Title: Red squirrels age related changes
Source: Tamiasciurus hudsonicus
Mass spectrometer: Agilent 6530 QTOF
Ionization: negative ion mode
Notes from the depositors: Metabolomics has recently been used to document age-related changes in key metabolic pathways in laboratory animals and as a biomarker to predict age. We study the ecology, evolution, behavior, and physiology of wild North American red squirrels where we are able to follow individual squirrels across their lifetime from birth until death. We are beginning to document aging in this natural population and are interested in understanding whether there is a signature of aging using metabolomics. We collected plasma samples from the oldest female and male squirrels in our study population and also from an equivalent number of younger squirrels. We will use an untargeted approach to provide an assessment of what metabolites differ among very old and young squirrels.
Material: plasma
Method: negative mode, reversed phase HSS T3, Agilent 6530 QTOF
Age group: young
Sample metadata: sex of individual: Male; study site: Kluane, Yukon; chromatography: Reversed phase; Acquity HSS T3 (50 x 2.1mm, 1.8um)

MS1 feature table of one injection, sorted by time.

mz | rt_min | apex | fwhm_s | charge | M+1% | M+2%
145.926 | 23.20 | 2.6e3 | 55 | - | - | -
706.480 | 23.20 | 1.8e3 | 2 | 1 | 67 | -
197.022 | 23.20 | 1.5e3 | 3 | - | - | -
499.379 | 23.20 | 1.5e3 | 4 | - | - | -
306.918 | 23.20 | 1.2e3 | 13 | - | - | -
601.205 | 23.21 | 2.8e3 | 7 | 1 | 62 | -
692.485 | 23.21 | 2.3e3 | 6 | 1 | 62 | -
839.476 | 23.21 | 1.5e3 | 6 | - | - | -
729.625 | 23.21 | 1.3e3 | 5 | - | - | -
393.274 | 23.21 | 1.2e3 | 7 | - | - | -
470.198 | 23.22 | 6.2e3 | 6 | 1 | 37 | 13
708.463 | 23.22 | 5.6e3 | 5 | 1 | 72 | -
448.188 | 23.22 | 3.0e3 | 5 | - | - | -
680.495 | 23.22 | 2.0e3 | 5 | - | - | -
587.200 | 23.22 | 2.0e3 | 8 | - | - | -
793.480 | 23.22 | 1.7e3 | 4 | 1 | 48 | -
489.211 | 23.22 | 1.4e3 | 3 | - | - | -
787.464 | 23.22 | 1.2e3 | 4 | - | - | -
932.750 | 23.23 | 5.9e3 | 4 | 1 | 76 | 29
460.170 | 23.23 | 5.3e3 | 3 | 1 | 35 | 40
567.535 | 23.23 | 3.7e3 | 3 | 1 | 51 | -
487.228 | 23.23 | 3.6e3 | 6 | - | - | -
423.217 | 23.23 | 2.6e3 | 5 | - | - | -
398.214 | 23.23 | 2.1e3 | 5 | - | - | -
525.336 | 23.23 | 1.8e3 | 2 | - | - | -
463.326 | 23.23 | 1.4e3 | 3 | - | - | -
814.457 | 23.23 | 1.3e3 | 4 | - | - | -
542.165 | 23.23 | 1.2e3 | 5 | - | - | -
907.729 | 23.24 | 6.4e3 | 3 | 1 | 68 | 57
895.771 | 23.24 | 5.9e3 | 3 | 1 | 57 | 21
409.209 | 23.24 | 5.6e3 | 4 | 1 | 25 | 41
666.454 | 23.24 | 5.4e3 | 3 | - | - | -
725.491 | 23.24 | 4.7e3 | 4 | 1 | 39 | -
428.188 | 23.24 | 4.5e3 | 4 | 1 | 35 | -
440.155 | 23.24 | 3.8e3 | 3 | - | - | -
667.457 | 23.24 | 3.8e3 | 3 | 1 | 37 | -
963.757 | 23.24 | 3.7e3 | 3 | 1 | 60 | 28
647.476 | 23.24 | 3.3e3 | 3 | - | - | -
719.473 | 23.24 | 3.2e3 | 4 | - | - | -
684.459 | 23.24 | 3.1e3 | 4 | 1 | 63 | 53
957.739 | 23.24 | 3.1e3 | 3 | 1 | 63 | 24
648.471 | 23.24 | 2.8e3 | 4 | - | - | -
889.754 | 23.24 | 2.6e3 | 3 | 1 | 63 | -
399.194 | 23.24 | 2.6e3 | 3 | - | - | -
381.196 | 23.24 | 2.6e3 | 3 | - | - | -
437.198 | 23.24 | 2.4e3 | 4 | 1 | 43 | -
446.103 | 23.24 | 2.3e3 | 5 | - | - | -
477.198 | 23.24 | 2.2e3 | 5 | 1 | 26 | -
649.471 | 23.24 | 2.2e3 | 3 | - | - | -
418.159 | 23.24 | 2.1e3 | 2 | - | - | -
688.450 | 23.24 | 1.9e3 | 3 | - | - | -
975.715 | 23.24 | 1.8e3 | 3 | - | - | -
131.047 | 23.24 | 1.7e3 | 26 | - | - | -
442.228 | 23.24 | 1.6e3 | 6 | - | - | -
946.728 | 23.24 | 1.5e3 | 4 | 1 | 88 | 56
762.475 | 23.24 | 1.5e3 | 4 | 1 | 76 | -
487.300 | 23.24 | 1.5e3 | 4 | - | - | -
727.469 | 23.24 | 1.5e3 | 4 | - | - | -
451.179 | 23.24 | 1.3e3 | 4 | - | - | -
815.451 | 23.24 | 1.3e3 | 4 | - | - | -
450.183 | 23.24 | 1.3e3 | 8 | - | - | -
737.454 | 23.24 | 1.3e3 | 4 | - | - | -
816.453 | 23.24 | 1.3e3 | 2 | - | - | -
191.861 | 23.24 | 1.3e3 | 2 | - | - | -
718.452 | 23.24 | 1.3e3 | 3 | - | - | -
672.455 | 23.24 | 1.2e3 | 5 | 1 | 64 | -
752.444 | 23.24 | 1.2e3 | 3 | - | - | -
669.461 | 23.24 | 5.5e3 | 5 | - | - | -
597.359 | 23.24 | 4.5e3 | 3 | 1 | 35 | 41
659.437 | 23.24 | 3.7e3 | 5 | 1 | 45 | 85
409.138 | 23.24 | 3.5e3 | 6 | 1 | 28 | 110
690.443 | 23.24 | 1.3e3 | 6 | - | - | -
607.392 | 23.24 | 1.3e3 | 3 | - | - | -
716.467 | 23.24 | 1.2e3 | 4 | - | - | -
481.209 | 23.25 | 2.5e3 | 7 | - | - | -
793.471 | 23.25 | 1.2e3 | 6 | - | - | -
595.346 | 23.26 | 1.3e3 | 2 | - | - | -
414.204 | 23.26 | 1.2e3 | 4 | - | - | -
479.192 | 23.26 | 1.2e3 | 6 | - | - | -
413.134 | 23.27 | 2.9e3 | 5 | - | - | -
671.458 | 23.27 | 2.8e3 | 6 | - | - | -
670.464 | 23.27 | 2.5e3 | 5 | - | - | -
499.181 | 23.27 | 1.4e3 | 7 | 1 | 45 | -
423.167 | 23.28 | 5.3e3 | 3 | - | - | -
593.364 | 23.28 | 1.8e3 | 4 | 1 | 56 | -
818.555 | 23.28 | 1.8e3 | 3 | - | - | -
555.213 | 23.28 | 1.6e3 | 3 | - | - | -
425.165 | 23.28 | 1.5e3 | 5 | - | - | -
415.133 | 23.28 | 1.3e3 | 4 | - | - | -
603.394 | 23.28 | 1.3e3 | 5 | - | - | -
549.193 | 23.28 | 1.2e3 | 7 | - | - | -
635.418 | 23.29 | 2.4e3 | 5 | - | - | -
325.310 | 23.29 | 2.4e3 | 4 | - | - | -
636.411 | 23.29 | 1.3e3 | 3 | - | - | -
637.394 | 23.29 | 2.6e3 | 4 | 1 | 57 | -
635.411 | 23.29 | 1.9e3 | 3 | - | - | -
457.220 | 23.30 | 7.1e3 | 9 | 1 | 32 | 38
720.499 | 23.30 | 2.5e3 | 4 | - | - | -
377.267 | 23.31 | 5.8e3 | 3 | 1 | 25 | 16
447.183 | 23.31 | 4.0e3 | 3 | - | - | -
